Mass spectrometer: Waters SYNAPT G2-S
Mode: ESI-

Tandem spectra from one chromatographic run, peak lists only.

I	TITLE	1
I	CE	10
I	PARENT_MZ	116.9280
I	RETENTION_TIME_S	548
mz 57.3255 abund 11
mz 99.9244 abund 11
mz 116.9287 abund 100

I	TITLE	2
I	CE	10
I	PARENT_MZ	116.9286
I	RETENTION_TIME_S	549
mz 64.0347 abund 43
mz 67.0306 abund 91
mz 86.9933 abund 70
mz 91.0109 abund 100
mz 91.8751 abund 94
mz 99.9274 abund 57
mz 100.9226 abund 22
mz 105.8654 abund 28
mz 107.9062 abund 42
mz 116.9276 abund 41

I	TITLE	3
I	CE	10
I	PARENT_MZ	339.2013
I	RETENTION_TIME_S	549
mz 183.0099 abund 100
mz 216.9869 abund 19
mz 227.0475 abund 34
mz 255.1856 abund 21
mz 269.2472 abund 19
mz 339.1980 abund 36

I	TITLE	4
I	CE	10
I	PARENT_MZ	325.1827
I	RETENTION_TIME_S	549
mz 130.8822 abund 100
mz 155.8637 abund 38
mz 169.8766 abund 30
mz 183.0110 abund 28
mz 255.0434 abund 55
mz 325.1831 abund 97

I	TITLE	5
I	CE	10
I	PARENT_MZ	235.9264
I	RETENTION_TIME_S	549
mz 102.9505 abund 63
mz 145.9322 abund 91
mz 195.9274 abund 100

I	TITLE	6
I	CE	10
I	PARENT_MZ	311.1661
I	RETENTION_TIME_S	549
mz 152.9136 abund 32
mz 174.9541 abund 30
mz 183.0089 abund 52
mz 184.0152 abund 29
mz 184.0206 abund 67
mz 200.8626 abund 34
mz 215.1049 abund 55
mz 233.0644 abund 29
mz 267.9378 abund 78
mz 292.9088 abund 32
mz 295.2246 abund 45
mz 311.1635 abund 100

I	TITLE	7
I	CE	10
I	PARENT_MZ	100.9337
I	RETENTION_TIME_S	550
mz 100.9324 abund 100

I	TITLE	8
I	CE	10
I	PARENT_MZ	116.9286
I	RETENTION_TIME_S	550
mz 99.9260 abund 14
mz 116.9278 abund 100

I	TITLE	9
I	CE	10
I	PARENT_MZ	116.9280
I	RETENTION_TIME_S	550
mz 58.0675 abund 32
mz 75.9623 abund 15
mz 82.9361 abund 14
mz 99.9255 abund 26
mz 103.0438 abund 27
mz 107.9839 abund 12
mz 114.9680 abund 17
mz 116.9268 abund 100

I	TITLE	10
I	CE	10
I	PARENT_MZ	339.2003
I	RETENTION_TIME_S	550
mz 102.9327 abund 37
mz 171.9564 abund 100
mz 183.0124 abund 59
mz 184.0181 abund 66
mz 260.2526 abund 19
mz 296.9696 abund 28
mz 305.7479 abund 23
mz 339.1978 abund 67

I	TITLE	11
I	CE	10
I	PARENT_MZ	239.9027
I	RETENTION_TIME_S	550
mz 86.9759 abund 63
mz 130.9632 abund 100

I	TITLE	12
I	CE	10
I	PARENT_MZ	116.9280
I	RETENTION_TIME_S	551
mz 83.4874 abund 21
mz 87.2871 abund 23
mz 99.9263 abund 100
mz 116.9254 abund 43
mz 116.9299 abund 58

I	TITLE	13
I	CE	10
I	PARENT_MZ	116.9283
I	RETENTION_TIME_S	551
mz 57.0320 abund 80
mz 99.9273 abund 93
mz 100.9262 abund 49
mz 101.0145 abund 34
mz 111.0974 abund 100
mz 113.0808 abund 72
mz 116.9266 abund 92

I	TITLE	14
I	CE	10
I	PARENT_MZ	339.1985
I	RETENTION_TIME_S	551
mz 157.9333 abund 16
mz 162.0591 abund 38
mz 183.0086 abund 18
mz 183.0132 abund 37
mz 339.2007 abund 100

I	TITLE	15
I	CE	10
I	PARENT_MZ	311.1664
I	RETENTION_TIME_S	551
mz 139.0032 abund 75
mz 157.0504 abund 100
mz 183.0098 abund 55
mz 205.8290 abund 62
mz 221.1895 abund 45
mz 232.1124 abund 38
mz 268.8703 abund 75
mz 294.2232 abund 48
mz 311.1679 abund 82

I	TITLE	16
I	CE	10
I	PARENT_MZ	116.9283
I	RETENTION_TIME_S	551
mz 66.7777 abund 32
mz 99.9265 abund 100
mz 116.9287 abund 48

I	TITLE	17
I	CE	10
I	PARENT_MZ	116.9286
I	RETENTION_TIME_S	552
mz 63.9515 abund 17
mz 72.9874 abund 12
mz 96.1230 abund 13
mz 97.9380 abund 20
mz 99.9240 abund 16
mz 112.1138 abund 13
mz 116.9283 abund 100

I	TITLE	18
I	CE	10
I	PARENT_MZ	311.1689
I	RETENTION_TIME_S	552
mz 160.8896 abund 17
mz 183.0126 abund 19
mz 249.8972 abund 18
mz 251.2348 abund 18
mz 265.8263 abund 19
mz 267.8740 abund 9
mz 284.2267 abund 11
mz 311.1711 abund 100

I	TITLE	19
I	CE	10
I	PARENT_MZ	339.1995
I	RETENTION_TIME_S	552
mz 144.9233 abund 6
mz 146.9584 abund 28
mz 183.0126 abund 9
mz 195.1384 abund 9
mz 204.8325 abund 7
mz 226.8768 abund 11
mz 275.2364 abund 16
mz 309.1094 abund 6
mz 339.2024 abund 100

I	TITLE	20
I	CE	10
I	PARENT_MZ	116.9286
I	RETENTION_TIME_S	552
mz 99.9269 abund 55
mz 116.9285 abund 100

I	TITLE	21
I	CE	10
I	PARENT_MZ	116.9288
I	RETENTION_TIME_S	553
mz 64.9659 abund 100
mz 84.9806 abund 42
mz 99.9256 abund 21
mz 99.9324 abund 14
mz 101.9261 abund 28
mz 116.9256 abund 63
mz 116.9296 abund 89

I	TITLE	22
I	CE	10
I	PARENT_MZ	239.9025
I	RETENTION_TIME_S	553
mz 54.7831 abund 44
mz 136.2416 abund 46
mz 174.9572 abund 100

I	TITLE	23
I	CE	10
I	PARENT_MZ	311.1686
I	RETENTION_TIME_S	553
mz 130.9647 abund 23
mz 130.9722 abund 64
mz 183.0092 abund 82
mz 199.9837 abund 42
mz 251.1752 abund 19
mz 311.1717 abund 100

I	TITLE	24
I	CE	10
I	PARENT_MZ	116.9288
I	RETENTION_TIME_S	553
mz 67.4811 abund 15
mz 99.9259 abund 25
mz 116.9278 abund 100

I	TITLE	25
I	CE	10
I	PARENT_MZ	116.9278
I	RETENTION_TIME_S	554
mz 60.0609 abund 39
mz 62.0771 abund 73
mz 74.0104 abund 32
mz 87.0727 abund 59
mz 95.9250 abund 52
mz 116.9277 abund 100

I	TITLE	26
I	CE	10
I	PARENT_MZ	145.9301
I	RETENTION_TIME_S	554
mz 99.9152 abund 100

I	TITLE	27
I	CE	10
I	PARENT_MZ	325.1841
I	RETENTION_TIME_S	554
mz 100.9343 abund 21
mz 117.0695 abund 53
mz 183.0126 abund 10
mz 281.2176 abund 11
mz 298.0196 abund 14
mz 318.7538 abund 14
mz 325.1884 abund 100

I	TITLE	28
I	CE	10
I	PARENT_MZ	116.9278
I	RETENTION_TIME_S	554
mz 53.4537 abund 6
mz 99.9240 abund 22
mz 99.9309 abund 21
mz 116.9275 abund 100

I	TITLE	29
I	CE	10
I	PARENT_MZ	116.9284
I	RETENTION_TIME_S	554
mz 72.9794 abund 14
mz 77.0204 abund 17
mz 87.9485 abund 15
mz 99.9257 abund 100
mz 99.9315 abund 46
mz 116.9274 abund 66

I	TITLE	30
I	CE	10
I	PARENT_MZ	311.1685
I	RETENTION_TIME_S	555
mz 119.0504 abund 22
mz 174.9640 abund 29
mz 183.0140 abund 41
mz 194.8881 abund 34
mz 200.8811 abund 24
mz 265.8322 abund 84
mz 279.0119 abund 22
mz 311.1667 abund 100
mz 311.1719 abund 33
